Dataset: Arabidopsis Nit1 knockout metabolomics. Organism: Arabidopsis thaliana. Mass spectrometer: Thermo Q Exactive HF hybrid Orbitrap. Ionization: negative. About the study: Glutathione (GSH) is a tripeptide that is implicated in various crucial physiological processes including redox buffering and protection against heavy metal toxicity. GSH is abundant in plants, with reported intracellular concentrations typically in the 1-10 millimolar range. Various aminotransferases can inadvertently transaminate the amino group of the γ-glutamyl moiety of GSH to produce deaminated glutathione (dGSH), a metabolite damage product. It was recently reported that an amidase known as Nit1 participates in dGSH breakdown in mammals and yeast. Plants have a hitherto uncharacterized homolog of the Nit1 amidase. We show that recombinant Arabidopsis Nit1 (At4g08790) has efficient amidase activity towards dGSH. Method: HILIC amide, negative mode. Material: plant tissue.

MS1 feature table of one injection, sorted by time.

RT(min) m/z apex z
4.67 87.007 1.4e6 -
4.67 73.028 1.4e6 -
4.67 391.033 1.3e6 1
4.67 287.005 1.2e6 -
4.67 275.041 1.2e6 1
4.67 256.046 1.1e6 -
4.67 63.503 8.2e5 -
4.67 163.006 7.0e5 -
4.67 291.072 5.9e5 -
4.67 130.997 5.8e5 -
4.67 418.136 5.7e5 -
4.67 245.007 5.3e5 -
4.67 174.016 4.7e5 -
4.67 373.022 3.8e5 -
4.67 68.997 3.2e5 -
4.67 355.034 2.8e5 -
4.67 269.031 2.7e5 -
4.67 91.259 2.7e5 -
4.67 358.123 2.7e5 -
4.68 127.003 6.7e5 -
4.68 182.969 6.5e5 -
4.68 86.756 6.4e5 -
4.68 390.036 4.1e5 -
4.68 240.996 3.7e5 -
4.68 86.758 3.6e5 -
4.69 100.932 1.0e6 -
4.69 400.945 6.5e5 -
4.69 166.995 4.5e5 -
4.69 320.054 3.1e5 -
4.69 72.016 3.0e5 -
4.69 320.063 2.6e5 -
4.69 155.034 6.3e5 -
4.69 146.017 3.7e5 -
4.69 359.099 2.9e5 -
4.69 289.020 2.8e5 -
4.70 545.131 6.5e5 1
4.70 254.003 3.9e5 -
4.70 143.030 3.7e5 -
4.70 154.998 3.3e5 -
4.71 115.069 1.2e6 -
